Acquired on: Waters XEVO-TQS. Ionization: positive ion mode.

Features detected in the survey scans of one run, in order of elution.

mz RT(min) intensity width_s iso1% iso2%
268.306 12.08 1.3e7 15 - -
760.683 12.08 1.2e7 4 - -
570.771 12.10 1.4e7 23 - -
760.875 12.14 1.3e7 22 - -
326.177 12.17 1.5e7 30 - -
516.746 12.17 1.4e7 16 - -
402.035 12.28 1.4e7 7 - -
326.498 12.28 1.3e7 6 - -
487.941 12.29 1.5e7 13 - -
402.483 12.31 1.4e7 33 - -
761.131 12.33 1.4e7 10 - -
760.939 12.33 1.3e7 8 - -
831.346 12.35 1.4e7 16 - -
268.114 12.36 1.5e7 35 - -
613.145 12.36 1.3e7 12 - -
612.569 12.38 1.5e7 17 - -
267.922 12.40 1.2e7 12 - -
326.561 12.42 1.4e7 32 - -
326.433 12.45 1.5e7 108 - -
487.941 12.47 1.3e7 23 - -
267.986 12.47 1.3e7 7 - -
401.971 12.49 1.4e7 23 - -
834.482 12.51 1.4e7 19 - -
612.633 12.51 1.4e7 15 - -
402.035 12.51 1.3e7 12 - -
834.610 12.56 1.3e7 11 - -
516.746 12.58 1.2e7 11 - -
761.003 12.66 1.5e7 19 - -
488.261 12.66 1.3e7 5 - -
760.683 12.70 1.3e7 25 - -
613.081 12.74 1.3e7 6 - -
401.907 12.74 1.2e7 10 - -
240.586 12.75 1.4e7 11 - -
761.067 12.79 1.4e7 20 - -
536.589 12.79 1.2e7 6 - -
457.663 12.82 1.5e7 14 - -
834.546 12.84 1.4e7 14 - -
612.761 12.86 1.4e7 10 - -
834.482 12.91 1.3e7 7 - -
761.003 12.95 1.5e7 20 - -
570.835 12.95 1.4e7 5 - -
488.069 12.96 1.4e7 10 - -
537.101 12.96 1.3e7 4 - -
180.983 12.98 1.5e7 33 - -
180.919 12.98 1.4e7 6 - -
388.720 13.00 1.4e7 24 - -
326.561 13.00 1.3e7 16 - -
569.939 13.02 1.3e7 19 - -
760.683 13.05 1.4e7 67 - -
267.922 13.05 1.3e7 13 - -
362.794 13.05 1.3e7 18 - -
834.674 13.05 1.3e7 10 - -
761.131 13.07 1.4e7 12 - -
760.939 13.07 1.3e7 5 - -
541.902 13.11 1.5e7 85 - -
401.971 13.16 1.5e7 30 - -
181.239 13.16 1.4e7 14 - -
761.067 13.16 1.2e7 15 - -
760.747 13.18 1.5e7 76 - -
180.919 13.21 1.4e7 16 - -
760.939 13.23 1.4e7 19 - -
542.670 13.23 1.3e7 43 - -
401.907 13.23 1.3e7 19 - -
487.941 13.25 1.5e7 31 - -
388.720 13.25 1.4e7 12 - -
268.114 13.28 1.4e7 37 - -
570.771 13.30 1.4e7 56 - -
834.994 13.30 1.3e7 5 - -
834.802 13.30 1.2e7 8 - -
326.561 13.33 1.3e7 11 - -
571.347 13.33 1.3e7 4 - -
181.175 13.35 1.4e7 48 - -
326.626 13.35 1.2e7 5 - -
687.203 13.39 1.4e7 52 - -
267.986 13.42 1.4e7 12 - -
326.498 13.46 1.4e7 28 - -
761.003 13.49 1.2e7 19 - -
180.919 13.51 1.5e7 42 - -
834.930 13.51 1.2e7 12 - -
401.907 13.53 1.3e7 7 - -
487.941 13.55 1.3e7 31 - -
542.606 13.56 1.5e7 99 - -
488.069 13.56 1.4e7 4 - -
761.131 13.56 1.3e7 12 - -
181.111 13.58 1.5e7 53 - -
569.939 13.60 1.2e7 12 - -
761.067 13.62 1.3e7 6 - -
267.986 13.63 1.5e7 60 - -
834.546 13.63 1.3e7 26 - -
180.983 13.63 1.3e7 12 - -
305.692 13.63 1.2e7 7 - -
834.738 13.65 1.3e7 19 - -
831.346 13.65 1.2e7 17 - -
612.505 13.67 1.3e7 22 - -
180.791 13.69 1.3e7 22 - -
488.005 13.71 1.3e7 5 - -
180.727 13.71 1.1e7 8 - -
457.663 13.72 1.5e7 18 - -
612.761 13.72 1.3e7 17 - -
835.058 13.72 1.2e7 8 - -
571.283 13.74 1.2e7 8 - -
571.219 13.76 1.3e7 14 - -
761.067 13.79 1.4e7 8 - -
325.985 13.81 1.3e7 11 - -
268.434 13.83 1.4e7 28 - -
326.049 13.85 1.4e7 56 - -
761.003 13.90 1.3e7 17 - -
180.855 13.92 1.3e7 46 - -
516.746 13.95 1.3e7 26 - -
569.939 13.95 1.1e7 10 - -
542.670 13.97 1.4e7 8 - -
488.069 13.99 1.3e7 31 - -
834.482 14.02 1.4e7 62 - -
488.197 14.02 1.3e7 16 - -
349.223 14.02 1.2e7 10 - -
349.159 14.02 1.1e7 13 - -
305.692 14.11 1.5e7 50 - -
542.670 14.11 1.4e7 13 - -
460.672 14.11 1.4e7 7 - -
535.437 14.11 1.2e7 10 - -
268.498 14.13 1.2e7 5 - -
267.858 14.15 1.2e7 11 - -
488.005 14.16 1.3e7 24 - -
402.548 14.16 1.3e7 12 - -
267.922 14.18 1.4e7 22 - -
831.346 14.20 1.4e7 16 - -
571.283 14.20 1.3e7 10 - -
570.835 14.22 1.4e7 16 - -
761.003 14.23 1.4e7 6 - -
570.771 14.25 1.3e7 6 - -
834.994 14.25 1.3e7 13 - -
834.738 14.27 1.3e7 10 - -
536.461 14.32 1.2e7 11 - -
488.261 14.34 1.2e7 18 - -
761.067 14.36 1.3e7 11 - -
401.907 14.36 1.2e7 18 - -
488.069 14.36 1.2e7 8 - -
401.971 14.38 1.4e7 63 - -
488.325 14.38 1.2e7 18 - -
349.031 14.38 1.2e7 7 - -
362.794 14.41 1.4e7 28 - -
268.434 14.41 1.3e7 14 - -
180.983 14.41 1.2e7 19 - -
687.203 14.43 1.5e7 33 - -
536.333 14.43 1.3e7 8 - -
612.441 14.45 1.3e7 25 - -
542.670 14.45 1.2e7 10 - -
536.397 14.45 1.2e7 13 - -
570.771 14.50 1.3e7 10 - -
569.939 14.52 1.3e7 14 - -
536.333 14.55 1.4e7 7 - -
516.746 14.59 1.5e7 30 - -
834.930 14.60 1.2e7 14 - -
834.866 14.60 1.2e7 24 - -
349.223 14.62 1.3e7 11 - -
240.586 14.62 1.3e7 7 - -
325.985 14.64 1.5e7 46 - -
401.907 14.66 1.4e7 6 - -
761.067 14.69 1.4e7 5 - -
402.548 14.71 1.4e7 11 - -
180.919 14.71 1.1e7 7 - -
326.626 14.75 1.3e7 15 - -
305.692 14.75 1.2e7 6 - -
485.700 14.76 1.5e7 19 - -
181.111 14.78 1.2e7 11 - -
834.674 14.80 1.3e7 6 - -
488.005 14.82 1.3e7 21 - -
488.389 14.82 1.2e7 10 - -
687.203 14.83 1.3e7 8 - -
457.663 14.85 1.3e7 5 - -
268.498 14.85 1.2e7 7 - -
267.858 14.89 1.5e7 8 - -
267.922 14.89 1.3e7 23 - -
